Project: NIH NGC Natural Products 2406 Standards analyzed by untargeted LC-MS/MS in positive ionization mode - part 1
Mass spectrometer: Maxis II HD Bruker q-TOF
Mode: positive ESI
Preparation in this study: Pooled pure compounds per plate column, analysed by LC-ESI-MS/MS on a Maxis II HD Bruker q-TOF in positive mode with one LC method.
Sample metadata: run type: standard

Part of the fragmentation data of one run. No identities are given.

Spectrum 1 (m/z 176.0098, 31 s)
| m/z | rel. int. |
|---|---|
| 76.997 | 19 |
| 79.020 | 17 |
| 86.002 | 80 |
| 86.995 | 23 |
| 95.011 | 100 |
| 98.985 | 16 |
| 104.013 | 35 |
| 106.994 | 23 |
| 125.008 | 10 |
| 146.009 | 89 |

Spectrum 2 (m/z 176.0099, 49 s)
| m/z | rel. int. |
|---|---|
| 86.003 | 16 |
| 86.996 | 11 |
| 95.009 | 47 |
| 95.123 | 18 |
| 100.983 | 12 |
| 104.017 | 100 |
| 116.009 | 14 |
| 118.946 | 9 |
| 125.011 | 27 |

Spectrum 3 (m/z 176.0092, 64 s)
| m/z | rel. int. |
|---|---|
| 76.959 | 13 |
| 86.003 | 22 |
| 86.956 | 18 |
| 86.990 | 26 |
| 94.991 | 16 |
| 95.009 | 100 |
| 104.013 | 29 |
| 116.004 | 34 |
| 125.012 | 14 |
| 146.004 | 30 |

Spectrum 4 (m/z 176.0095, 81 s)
| m/z | rel. int. |
|---|---|
| 87.004 | 19 |
| 95.007 | 100 |
| 95.993 | 8 |
| 104.013 | 69 |
| 105.015 | 10 |
| 116.011 | 7 |

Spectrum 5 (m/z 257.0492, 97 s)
| m/z | rel. int. |
|---|---|
| 79.021 | 26 |
| 105.036 | 6 |
| 123.044 | 37 |
| 133.027 | 24 |
| 135.044 | 4 |
| 150.031 | 4 |
| 151.037 | 9 |
| 179.033 | 100 |
| 180.039 | 4 |

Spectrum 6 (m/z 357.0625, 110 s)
| m/z | rel. int. |
|---|---|
| 123.044 | 25 |
| 133.028 | 14 |
| 135.042 | 4 |
| 151.039 | 7 |
| 179.034 | 100 |
| 180.036 | 8 |

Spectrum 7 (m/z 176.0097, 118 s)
| m/z | rel. int. |
|---|---|
| 76.999 | 15 |
| 86.004 | 13 |
| 86.991 | 13 |
| 95.009 | 100 |
| 104.014 | 61 |
| 107.000 | 25 |
| 109.986 | 11 |
| 116.004 | 28 |
| 128.012 | 11 |
| 146.008 | 15 |

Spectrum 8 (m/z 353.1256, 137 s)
| m/z | rel. int. |
|---|---|
| 173.028 | 21 |
| 191.031 | 49 |
| 205.051 | 31 |
| 218.021 | 68 |
| 219.024 | 23 |
| 223.076 | 14 |
| 233.045 | 100 |
| 249.060 | 16 |
| 251.053 | 18 |
| 353.121 | 86 |

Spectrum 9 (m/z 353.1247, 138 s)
| m/z | rel. int. |
|---|---|
| 91.051 | 12 |
| 137.023 | 11 |
| 162.032 | 25 |
| 190.025 | 29 |
| 191.034 | 46 |
| 205.047 | 35 |
| 218.020 | 89 |
| 219.029 | 71 |
| 233.045 | 85 |
| 353.123 | 100 |

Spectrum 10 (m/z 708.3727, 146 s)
| m/z | rel. int. |
|---|---|
| 86.095 | 8 |
| 120.081 | 10 |
| 128.082 | 16 |
| 146.059 | 11 |
| 156.081 | 12 |
| 181.133 | 21 |
| 275.139 | 10 |
| 282.108 | 9 |
| 299.133 | 6 |
| 708.372 | 100 |

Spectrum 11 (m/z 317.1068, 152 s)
| m/z | rel. int. |
|---|---|
| 79.022 | 71 |
| 105.035 | 13 |
| 147.043 | 19 |
| 163.041 | 30 |
| 175.041 | 12 |
| 190.061 | 31 |
| 206.056 | 32 |
| 221.082 | 100 |
| 222.083 | 26 |
| 239.086 | 19 |

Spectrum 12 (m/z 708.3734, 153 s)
| m/z | rel. int. |
|---|---|
| 86.096 | 5 |
| 128.082 | 14 |
| 146.059 | 6 |
| 153.137 | 6 |
| 156.077 | 8 |
| 181.134 | 14 |
| 182.118 | 6 |
| 223.155 | 6 |
| 282.111 | 6 |
| 708.371 | 100 |

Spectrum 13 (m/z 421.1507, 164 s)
| m/z | rel. int. |
|---|---|
| 95.084 | 22 |
| 99.043 | 22 |
| 145.029 | 33 |
| 173.024 | 33 |
| 201.016 | 54 |
| 202.024 | 23 |
| 203.033 | 100 |
| 204.034 | 32 |
| 269.079 | 58 |
| 270.085 | 47 |

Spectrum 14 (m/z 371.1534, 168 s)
| m/z | rel. int. |
|---|---|
| 103.055 | 7 |
| 131.049 | 59 |
| 132.052 | 5 |
| 159.043 | 8 |
| 175.040 | 4 |
| 187.040 | 5 |
| 189.054 | 100 |
| 190.057 | 12 |
| 243.101 | 24 |
| 261.112 | 38 |

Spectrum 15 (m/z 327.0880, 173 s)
| m/z | rel. int. |
|---|---|
| 107.012 | 9 |
| 137.027 | 100 |
| 151.041 | 9 |
| 177.060 | 10 |
| 194.070 | 8 |
| 205.121 | 8 |
| 223.073 | 26 |
| 240.079 | 14 |
| 251.070 | 7 |
| 283.097 | 12 |

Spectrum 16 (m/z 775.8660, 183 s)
| m/z | rel. int. |
|---|---|
| 123.044 | 29 |
| 193.121 | 14 |
| 285.101 | 13 |
| 322.133 | 100 |
| 323.137 | 7 |
| 359.117 | 27 |
| 360.121 | 8 |
| 377.125 | 17 |
| 378.135 | 6 |
| 473.211 | 7 |

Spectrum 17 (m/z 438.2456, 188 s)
| m/z | rel. int. |
|---|---|
| 137.060 | 3 |
| 195.104 | 5 |
| 209.119 | 8 |
| 210.126 | 27 |
| 211.134 | 17 |
| 301.182 | 46 |
| 302.189 | 6 |
| 346.179 | 8 |
| 347.186 | 3 |
| 438.242 | 100 |

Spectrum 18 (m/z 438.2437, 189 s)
| m/z | rel. int. |
|---|---|
| 195.105 | 11 |
| 209.119 | 6 |
| 210.128 | 30 |
| 211.134 | 17 |
| 300.174 | 6 |
| 301.185 | 51 |
| 302.187 | 12 |
| 346.179 | 12 |
| 347.181 | 4 |
| 438.242 | 100 |

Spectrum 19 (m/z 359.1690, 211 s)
| m/z | rel. int. |
|---|---|
| 79.022 | 28 |
| 79.050 | 4 |
| 105.069 | 4 |
| 107.049 | 100 |
| 133.063 | 11 |
| 137.060 | 9 |
| 174.098 | 3 |
| 180.091 | 5 |
| 281.148 | 3 |

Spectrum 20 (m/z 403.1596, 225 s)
| m/z | rel. int. |
|---|---|
| 79.020 | 51 |
| 207.081 | 37 |
| 223.079 | 38 |
| 235.076 | 37 |
| 237.089 | 33 |
| 279.140 | 34 |
| 280.139 | 35 |
| 281.151 | 64 |
| 307.130 | 58 |
| 325.143 | 100 |

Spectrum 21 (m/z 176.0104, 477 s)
| m/z | rel. int. |
|---|---|
| 76.997 | 7 |
| 86.002 | 6 |
| 86.025 | 6 |
| 95.009 | 100 |
| 95.985 | 6 |
| 104.013 | 29 |
| 107.000 | 8 |
| 111.068 | 8 |
| 116.004 | 28 |
| 125.008 | 17 |
